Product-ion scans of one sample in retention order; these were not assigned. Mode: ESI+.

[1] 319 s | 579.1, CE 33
301.2; 100

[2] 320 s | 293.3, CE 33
275.3; 100 | 171.0; 12 | 169.2; 4 | 257.2; 4 | 209.2; 2

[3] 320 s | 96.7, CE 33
95.9; 100 | 97.0; 37

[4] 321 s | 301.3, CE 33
245.1; 100 | 283.1; 83 | 269.2; 16 | 170.8; 15 | 115.2; 11 | 268.3; 8 | 225.3; 8 | 241.2; 7 | 246.1; 7 | 265.4; 5

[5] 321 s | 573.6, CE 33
294.3; 100 | 293.3; 85 | 301.2; 32 | 555.5; 25 | 295.4; 25 | 554.5; 17 | 537.6; 14 | 556.5; 12 | 302.3; 12 | 541.4; 10

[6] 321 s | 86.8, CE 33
86.9; 100 | 86.1; 13

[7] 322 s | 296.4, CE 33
279.2; 100 | 278.3; 17 | 277.2; 14 | 261.1; 14 | 280.2; 8 | 243.1; 5 | 170.1; 4 | 233.0; 3 | 226.9; 3

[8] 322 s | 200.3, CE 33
88.0; 100 | 101.9; 88 | 181.0; 39 | 116.0; 39 | 183.1; 25 | 111.0; 16 | 130.1; 16 | 73.9; 15 | 167.0; 15 | 182.0; 12

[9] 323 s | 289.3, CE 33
271.1; 100 | 231.2; 17 | 245.3; 6 | 215.2; 6 | 161.1; 3 | 135.0; 3 | 133.0; 3 | 201.3; 3 | 229.1; 3 | 123.1; 3

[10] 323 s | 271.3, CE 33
215.2; 100 | 201.1; 67 | 187.2; 55 | 147.0; 43 | 173.1; 39 | 161.1; 35 | 163.2; 33 | 229.2; 32 | 175.1; 29 | 177.1; 29

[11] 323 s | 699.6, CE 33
537.5; 100 | 538.5; 27 | 365.3; 5 | 421.3; 3 | 347.3; 2

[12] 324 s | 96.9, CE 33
96.9; 100 | 68.9; 2

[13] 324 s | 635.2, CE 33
329.4; 100

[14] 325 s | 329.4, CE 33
311.3; 100 | 312.4; 21

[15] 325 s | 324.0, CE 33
306.3; 100 | 305.3; 69 | 291.3; 29 | 288.5; 26 | 287.4; 21 | 99.9; 19 | 279.3; 10 | 259.4; 10 | 280.3; 10 | 243.3; 9

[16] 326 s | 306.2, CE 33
288.0; 100 | 271.3; 86 | 289.2; 28 | 287.3; 26 | 215.2; 15 | 231.2; 6 | 200.1; 5 | 270.6; 5 | 217.3; 4 | 133.0; 4

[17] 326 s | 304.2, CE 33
286.8; 100 | 199.2; 17 | 271.3; 4 | 285.4; 3

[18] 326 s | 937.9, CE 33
681.5; 100 | 659.6; 64 | 682.5; 29 | 660.6; 16 | 775.7; 10 | 519.5; 7 | 497.6; 4 | 776.7; 4 | 405.3; 2

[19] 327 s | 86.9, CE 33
86.9; 100 | 85.9; 8

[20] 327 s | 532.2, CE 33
497.4; 100 | 353.3; 92 | 335.4; 17 | 261.3; 15 | 515.4; 10 | 243.3; 8 | 513.9; 4 | 514.7; 3 | 479.5; 2

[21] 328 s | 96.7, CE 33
96.8; 100 | 68.9; 1 | 79.0; 1

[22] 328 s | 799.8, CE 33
519.6; 100 | 521.6; 99 | 520.7; 30 | 522.5; 22 | 766.7; 2

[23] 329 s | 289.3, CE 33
271.3; 100 | 231.1; 23 | 245.3; 11 | 215.2; 8 | 233.3; 5 | 161.0; 5 | 133.1; 5 | 135.2; 4 | 201.1; 4 | 205.3; 4

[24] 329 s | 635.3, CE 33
329.3; 100

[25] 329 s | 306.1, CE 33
289.3; 100 | 271.3; 59 | 233.1; 23 | 215.2; 14 | 288.5; 12 | 205.2; 8 | 231.2; 8 | 179.1; 6 | 261.3; 3 | 147.2; 3

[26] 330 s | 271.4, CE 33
215.2; 100 | 201.1; 59 | 173.0; 44 | 187.2; 40 | 229.3; 34 | 159.2; 31 | 147.1; 27 | 189.2; 26 | 161.0; 24 | 163.1; 21

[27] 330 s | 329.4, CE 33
311.3; 100 | 310.4; 35 | 282.4; 30 | 283.4; 15 | 312.3; 11 | 215.3; 8 | 293.5; 7 | 297.3; 5 | 259.3; 4 | 279.4; 4

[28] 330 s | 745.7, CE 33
519.4; 100 | 467.3; 34 | 520.6; 25 | 468.3; 7 | 249.3; 5 | 583.6; 3

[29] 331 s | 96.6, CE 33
95.9; 100 | 96.9; 23

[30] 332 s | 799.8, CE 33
519.4; 100 | 521.4; 92 | 520.4; 22 | 522.4; 20

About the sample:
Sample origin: Nicotiana tabacum
Strain: White Burley
Material: leaf
Method: LC-MS positive ion mode, Thermo LTQ
Dataset: M-CMV infected Nicotiana tabacum
